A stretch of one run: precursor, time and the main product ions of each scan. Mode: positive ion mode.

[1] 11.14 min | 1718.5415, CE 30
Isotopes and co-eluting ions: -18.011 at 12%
884.775 (100)
883.772 (90)
858.760 (55)
857.757 (53)
304.202 (10)
601.513 (6)
579.529 (5)
81.070 (5)
95.086 (5)
599.497 (5)

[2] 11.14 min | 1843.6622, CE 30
631.567 (100)
304.221 (85)
605.553 (51)
603.534 (33)
81.070 (31)
604.538 (28)
606.555 (28)
657.580 (27)
658.585 (25)
714.036 (23)
95.085 (23)
632.571 (23)
629.547 (22)
83.085 (21)
659.602 (19)
210.632 (18)
878.474 (17)
700.953 (16)
1114.014 (15)
176.155 (15)
150.723 (14)
73.745 (13)

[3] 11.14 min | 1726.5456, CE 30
884.769 (100)
910.788 (99)
909.782 (82)
883.768 (79)
866.758 (69)
304.191 (35)
304.229 (34)
865.758 (23)
660.366 (20)
1723.629 (19)
200.563 (19)
1188.507 (17)
175.564 (16)
76.740 (16)
112.829 (16)
582.620 (16)

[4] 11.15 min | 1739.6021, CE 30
605.550 (100)
579.534 (97)
577.518 (84)
606.554 (54)
580.538 (52)
578.523 (45)
95.086 (38)
81.070 (27)
71.086 (23)
83.086 (22)
109.101 (19)
603.535 (18)
85.101 (17)
97.101 (16)
551.504 (15)
304.219 (12)
123.117 (11)
604.537 (10)
111.117 (8)
552.506 (8)
135.117 (7)
265.253 (7)
121.101 (6)

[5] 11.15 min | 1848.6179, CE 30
962.824 (100)
961.817 (88)
935.799 (84)
936.806 (78)
910.795 (45)
909.784 (33)
304.221 (12)
81.070 (10)
711.074 (10)
304.185 (10)
95.086 (9)
1580.147 (7)
83.086 (6)
679.548 (6)
93.071 (6)
85.948 (6)
93.305 (6)
152.646 (6)
111.560 (5)
729.558 (5)
130.173 (5)
78.609 (5)

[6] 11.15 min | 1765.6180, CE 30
605.550 (100)
606.553 (53)
603.535 (47)
577.518 (39)
579.535 (38)
95.086 (23)
604.536 (20)
580.539 (20)
81.070 (19)
578.523 (18)
83.086 (15)
109.101 (15)
97.101 (13)
71.086 (12)
85.101 (10)
265.253 (10)
631.565 (8)
135.117 (8)
304.216 (7)
121.101 (6)
111.117 (6)
632.568 (5)
123.117 (5)

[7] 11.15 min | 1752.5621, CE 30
910.792 (100)
909.786 (94)
865.756 (49)
866.760 (45)
304.227 (43)
891.777 (43)
892.777 (43)
713.968 (25)
935.804 (22)
936.798 (17)
883.768 (15)
918.797 (15)
136.321 (13)
151.030 (12)
897.549 (12)
1204.764 (12)
391.780 (12)
139.265 (11)

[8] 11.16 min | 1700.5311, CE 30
884.764 (100)
883.766 (96)
304.221 (68)
839.743 (35)
840.750 (34)
910.795 (23)
1574.468 (22)
1585.061 (20)
761.388 (19)
70.636 (18)
89.573 (18)
77.847 (18)
896.626 (17)
359.592 (17)
140.604 (17)
330.584 (16)
108.700 (14)

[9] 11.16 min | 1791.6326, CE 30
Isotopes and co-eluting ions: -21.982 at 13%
605.550 (100)
603.534 (61)
606.553 (53)
604.539 (36)
95.086 (35)
81.070 (22)
83.086 (21)
631.567 (19)
109.101 (18)
577.518 (14)
97.101 (13)
135.117 (13)
579.535 (12)
304.222 (11)
632.569 (10)
121.101 (10)
123.117 (10)
71.086 (10)
111.117 (8)
265.252 (8)
714.036 (4)
93.070 (4)

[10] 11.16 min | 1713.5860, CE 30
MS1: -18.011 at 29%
579.534 (100)
304.196 (96)
580.537 (56)
605.548 (37)
95.086 (36)
81.070 (33)
304.233 (32)
552.501 (30)
711.070 (30)
1649.598 (30)
577.516 (30)
318.149 (25)
386.562 (24)
551.504 (24)
224.932 (24)
84.912 (23)
84.014 (23)

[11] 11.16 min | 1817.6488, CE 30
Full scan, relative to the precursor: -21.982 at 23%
605.550 (100)
603.537 (87)
631.564 (80)
632.567 (46)
606.552 (44)
95.086 (42)
604.535 (40)
81.070 (37)
629.548 (36)
304.197 (30)
657.583 (24)
97.101 (14)
109.101 (13)
265.253 (13)
577.517 (13)
630.551 (12)
83.086 (11)
1781.570 (9)
305.237 (9)
71.086 (9)
461.479 (8)
85.101 (8)
234.715 (8)
123.116 (8)
232.131 (8)
913.518 (7)
120.182 (7)
82.558 (7)

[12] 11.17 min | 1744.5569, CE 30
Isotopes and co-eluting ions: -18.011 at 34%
883.772 (100)
884.775 (96)
910.790 (37)
909.785 (36)
858.766 (11)
857.752 (10)
304.194 (9)
95.086 (7)
627.533 (6)
579.534 (6)
601.516 (6)
599.500 (6)

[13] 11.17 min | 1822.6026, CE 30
936.805 (100)
935.803 (98)
909.789 (60)
910.792 (54)
962.822 (27)
961.812 (20)
304.212 (12)
95.085 (9)
883.757 (9)

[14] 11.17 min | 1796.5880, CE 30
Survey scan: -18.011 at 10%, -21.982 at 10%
909.788 (100)
910.791 (95)
936.806 (34)
935.803 (30)
883.769 (14)
884.780 (12)
95.085 (7)
625.515 (7)
627.529 (6)
605.548 (5)
626.521 (5)
304.225 (5)

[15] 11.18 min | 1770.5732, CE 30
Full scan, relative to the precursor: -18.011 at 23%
910.791 (100)
909.788 (90)
883.770 (63)
884.775 (61)
304.221 (10)
627.531 (9)
935.798 (8)
81.070 (4)
936.801 (4)
605.543 (4)
625.516 (4)

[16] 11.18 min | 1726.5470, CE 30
910.789 (100)
909.779 (71)
304.218 (56)
883.770 (39)
884.769 (33)
839.738 (18)
866.762 (15)
865.762 (14)
840.739 (11)
304.184 (10)
523.291 (9)
1411.447 (9)
95.086 (9)
115.608 (9)
504.591 (9)
134.580 (8)
88.759 (8)
87.045 (8)
95.112 (8)
103.900 (8)

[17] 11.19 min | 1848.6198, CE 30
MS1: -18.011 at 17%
962.822 (100)
961.820 (90)
936.807 (88)
935.802 (82)
909.787 (40)
304.196 (30)
910.782 (29)
987.829 (9)
95.085 (8)
714.026 (8)
1334.192 (7)
79.206 (6)
961.373 (6)
384.504 (6)
102.174 (6)
236.136 (5)
84.049 (5)

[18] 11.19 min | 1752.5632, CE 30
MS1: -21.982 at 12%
910.788 (100)
909.777 (70)
935.801 (60)
936.805 (57)
304.222 (41)
866.746 (20)
99.854 (15)
884.764 (15)
605.543 (14)
865.753 (14)
891.764 (14)
198.633 (12)
714.073 (12)
99.274 (11)
85.003 (11)
98.066 (10)
95.374 (9)

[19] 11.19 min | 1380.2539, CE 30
727.634 (100)
728.637 (82)
304.192 (32)
711.447 (17)
901.190 (17)
839.328 (15)
573.331 (15)
597.114 (14)
819.319 (14)
113.857 (13)
230.906 (13)
107.082 (13)
200.998 (12)

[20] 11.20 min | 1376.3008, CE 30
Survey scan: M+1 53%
304.193 (100)
367.338 (63)
710.923 (48)
109.008 (46)
218.065 (38)
1048.615 (36)
382.794 (36)
131.853 (36)
1048.355 (34)
147.823 (32)
183.777 (31)
126.855 (31)

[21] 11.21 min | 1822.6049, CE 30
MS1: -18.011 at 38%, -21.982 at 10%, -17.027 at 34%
936.805 (100)
935.806 (91)
304.213 (49)
909.786 (47)
910.786 (39)
962.811 (18)
961.819 (17)
647.883 (9)
818.097 (9)
277.372 (8)
378.741 (8)
344.972 (8)
156.670 (8)
202.859 (8)
137.388 (8)

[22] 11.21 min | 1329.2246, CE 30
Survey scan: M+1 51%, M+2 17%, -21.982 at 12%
675.605 (100)
676.607 (82)
304.213 (40)
307.260 (36)
966.239 (11)
786.827 (10)
369.427 (9)
97.919 (9)
228.046 (8)

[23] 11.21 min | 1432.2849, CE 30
728.649 (100)
727.638 (85)
304.228 (32)
304.187 (29)
711.750 (20)
168.960 (13)
440.998 (11)
176.890 (9)

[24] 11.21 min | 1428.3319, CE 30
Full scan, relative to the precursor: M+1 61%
367.337 (100)
304.198 (69)
348.393 (28)
411.201 (28)
832.648 (26)
368.337 (26)
305.864 (26)
78.092 (25)
110.064 (24)
161.963 (24)

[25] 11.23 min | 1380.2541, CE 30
727.637 (100)
728.640 (99)
304.203 (53)
1255.188 (13)
404.868 (13)
1057.014 (12)
593.072 (11)
89.948 (10)

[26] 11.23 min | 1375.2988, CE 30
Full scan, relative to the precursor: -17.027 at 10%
304.226 (100)
367.335 (38)
713.818 (35)
100.904 (26)
620.883 (24)

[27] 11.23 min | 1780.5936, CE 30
962.821 (100)
936.809 (85)
935.805 (74)
961.815 (63)
867.771 (35)
868.769 (24)
304.226 (23)
841.755 (11)
842.763 (8)
987.839 (7)
227.567 (6)
234.220 (6)
99.499 (5)
210.997 (5)
75.831 (5)

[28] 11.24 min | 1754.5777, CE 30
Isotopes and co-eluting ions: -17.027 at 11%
936.810 (100)
935.801 (81)
867.773 (36)
841.758 (28)
304.217 (27)
868.774 (27)
961.814 (27)
842.755 (27)
910.786 (26)
962.819 (26)
909.777 (23)
710.941 (7)
187.992 (7)
374.532 (7)
582.781 (6)
169.404 (6)
355.840 (6)
814.312 (6)
108.443 (6)
141.540 (6)

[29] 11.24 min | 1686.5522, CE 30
868.780 (100)
867.777 (94)
841.764 (77)
842.768 (62)
304.193 (29)
304.238 (10)
714.034 (8)
841.606 (6)
228.094 (5)
435.139 (5)
353.978 (5)
86.656 (5)
140.684 (5)
97.791 (5)

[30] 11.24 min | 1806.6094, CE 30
962.824 (100)
961.816 (88)
867.783 (46)
987.821 (36)
988.836 (35)
868.773 (30)
304.203 (24)
124.801 (7)
871.782 (6)
968.010 (6)
711.028 (6)
79.396 (5)
362.623 (5)
92.683 (5)
237.642 (5)
87.468 (5)
207.001 (5)
77.591 (4)

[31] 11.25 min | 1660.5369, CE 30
841.762 (100)
842.766 (82)
868.782 (36)
304.208 (33)
867.773 (33)
815.752 (8)
467.023 (6)
937.606 (6)
295.867 (6)
816.731 (6)
209.108 (6)
532.182 (6)
96.695 (5)
269.693 (5)
150.643 (5)
158.683 (5)
580.613 (5)
76.813 (5)
104.118 (5)

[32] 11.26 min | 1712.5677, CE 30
867.777 (100)
868.780 (86)
304.218 (18)
894.797 (16)
893.789 (8)
842.758 (4)

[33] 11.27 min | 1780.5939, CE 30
961.820 (100)
962.825 (96)
936.810 (61)
935.807 (61)
867.774 (23)
868.772 (21)
841.757 (21)
842.763 (17)
988.833 (13)
304.227 (7)
711.025 (6)
95.086 (5)
81.070 (5)
97.102 (4)
677.547 (4)

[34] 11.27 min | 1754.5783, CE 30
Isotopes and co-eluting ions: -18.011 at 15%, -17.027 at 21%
935.804 (100)
936.809 (94)
962.830 (46)
961.820 (41)
304.210 (36)
841.755 (27)
842.763 (14)
910.780 (13)
909.773 (10)
109.141 (8)
375.899 (7)
1130.844 (7)
166.491 (7)
262.809 (7)
490.448 (6)
74.996 (6)
82.467 (6)

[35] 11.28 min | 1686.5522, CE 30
868.782 (100)
867.777 (97)
841.759 (70)
842.765 (61)
304.207 (19)

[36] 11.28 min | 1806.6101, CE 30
962.819 (100)
961.818 (81)
988.836 (38)
987.837 (33)
867.780 (29)
868.782 (27)
304.203 (17)
841.757 (4)

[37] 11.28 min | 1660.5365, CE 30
841.763 (100)
842.763 (95)
867.774 (44)
868.779 (43)
304.212 (33)
815.731 (12)
816.739 (8)
381.504 (7)
900.795 (7)
1340.924 (7)
1068.983 (7)
199.012 (7)
121.834 (7)
239.224 (6)
164.670 (6)
79.235 (6)
220.900 (6)
77.254 (5)

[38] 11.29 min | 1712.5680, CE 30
867.776 (100)
868.781 (89)
893.786 (21)
894.795 (18)
304.193 (16)
841.774 (6)
842.768 (6)
269.119 (5)
282.114 (5)
143.222 (4)
424.311 (4)
160.111 (4)
170.417 (4)
127.624 (4)

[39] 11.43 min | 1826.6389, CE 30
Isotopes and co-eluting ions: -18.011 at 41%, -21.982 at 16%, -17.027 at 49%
937.819 (100)
938.823 (80)
911.805 (57)
912.804 (52)
304.212 (36)
964.839 (19)
95.086 (8)
963.833 (8)
714.023 (7)
633.587 (7)
85.102 (6)
192.497 (6)
627.529 (5)
191.169 (5)
368.211 (5)
168.990 (5)

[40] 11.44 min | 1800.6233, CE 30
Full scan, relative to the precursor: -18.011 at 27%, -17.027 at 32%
912.806 (100)
911.807 (97)
938.823 (58)
937.818 (52)
304.199 (25)
885.788 (23)
886.785 (17)
714.105 (7)
655.568 (7)
95.086 (6)
633.578 (6)
627.529 (6)
911.639 (5)
1128.557 (5)
222.216 (5)
138.959 (4)
84.932 (4)
226.047 (4)

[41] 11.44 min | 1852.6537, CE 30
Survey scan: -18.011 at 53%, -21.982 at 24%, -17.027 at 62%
938.823 (100)
937.818 (99)
964.839 (73)
963.832 (63)
912.802 (35)
911.806 (29)
304.225 (20)
711.126 (6)
937.624 (6)
433.996 (6)
83.085 (5)
592.713 (5)
82.432 (5)
484.026 (5)
112.153 (5)
140.866 (5)
300.518 (4)
149.276 (4)
111.724 (4)
79.933 (4)
150.342 (4)
162.116 (4)

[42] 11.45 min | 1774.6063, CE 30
911.802 (100)
912.805 (100)
885.790 (59)
886.794 (55)
304.205 (22)
713.981 (6)
95.086 (5)
71.086 (4)
579.537 (4)

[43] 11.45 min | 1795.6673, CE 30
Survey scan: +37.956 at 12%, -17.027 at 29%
605.551 (100)
304.211 (62)
579.532 (56)
95.085 (43)
607.563 (43)
633.576 (42)
606.553 (37)
634.579 (34)
81.070 (21)
109.101 (20)
83.085 (17)
608.568 (15)
71.086 (14)
631.573 (14)
85.101 (14)
714.082 (12)
123.117 (11)
1271.826 (10)
121.101 (10)
580.540 (10)
235.258 (9)
97.101 (9)
212.765 (9)
190.043 (9)
106.824 (9)
153.646 (9)
81.703 (9)
807.664 (9)

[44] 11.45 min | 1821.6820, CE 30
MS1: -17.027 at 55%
605.547 (100)
633.581 (48)
606.552 (43)
634.584 (40)
631.566 (35)
95.085 (33)
97.101 (31)
81.070 (29)
304.222 (26)
109.101 (16)
659.595 (15)
85.101 (14)
83.086 (14)
607.561 (14)
632.570 (14)
660.606 (12)
457.251 (10)
1210.368 (9)
1114.600 (9)
975.678 (9)
451.562 (9)
164.569 (9)
80.584 (8)
309.878 (8)
71.086 (8)
104.424 (8)
120.862 (8)

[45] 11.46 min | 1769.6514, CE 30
579.534 (100)
605.547 (83)
607.562 (62)
304.216 (56)
580.535 (54)
606.549 (41)
95.085 (41)
608.567 (36)
71.086 (28)
633.579 (18)
85.101 (16)
109.101 (15)
81.070 (14)
83.085 (12)
97.101 (10)
714.072 (10)
634.579 (10)
292.397 (8)
433.211 (8)
296.711 (7)

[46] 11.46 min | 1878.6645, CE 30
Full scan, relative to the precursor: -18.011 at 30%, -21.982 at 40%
963.835 (100)
964.835 (89)
937.824 (69)
938.817 (57)
989.840 (42)
304.201 (41)
990.847 (33)
1124.342 (10)
415.696 (10)
104.656 (9)
681.580 (9)
91.163 (9)
81.090 (8)
91.735 (8)

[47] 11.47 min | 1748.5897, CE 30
886.790 (100)
885.786 (99)
304.222 (24)
601.516 (7)
714.073 (5)
905.560 (4)
579.535 (4)
605.835 (4)

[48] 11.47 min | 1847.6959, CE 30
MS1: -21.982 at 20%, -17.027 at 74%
605.550 (100)
659.601 (53)
304.225 (49)
631.561 (44)
95.086 (41)
603.533 (39)
81.070 (39)
109.101 (39)
633.576 (36)
71.086 (36)
660.601 (36)
577.510 (35)
304.190 (32)
83.085 (29)
252.400 (25)
606.546 (24)
430.114 (23)
77.597 (20)

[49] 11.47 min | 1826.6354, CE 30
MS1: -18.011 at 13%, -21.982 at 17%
938.822 (100)
937.819 (93)
911.803 (68)
912.806 (58)
963.836 (26)
964.842 (17)
304.204 (8)
95.086 (8)
885.779 (7)
655.561 (6)
605.550 (6)
627.534 (5)
104.310 (4)

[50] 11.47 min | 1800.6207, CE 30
912.807 (100)
911.803 (95)
938.824 (40)
937.818 (37)
885.787 (15)
886.790 (14)
304.208 (9)
627.530 (8)
95.086 (5)
605.549 (5)

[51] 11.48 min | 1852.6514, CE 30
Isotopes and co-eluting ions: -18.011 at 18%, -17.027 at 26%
964.838 (100)
938.826 (93)
937.821 (91)
963.834 (89)
912.808 (43)
911.802 (37)
304.202 (21)
990.847 (9)
989.848 (7)
681.572 (6)
711.118 (5)
95.086 (5)
480.548 (5)
555.028 (5)
74.219 (4)
70.601 (4)

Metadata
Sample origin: Homo sapiens
Mass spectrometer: Thermo Q Exactive HF hybrid Orbitrap
Mass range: highmz
Material: iPSC-derived cardiomyocytes
Time: 12 days
Genotype: HADHA mutant
Method: reversed phase C18, positive mode
Treatment: fatty acid supplementation
Data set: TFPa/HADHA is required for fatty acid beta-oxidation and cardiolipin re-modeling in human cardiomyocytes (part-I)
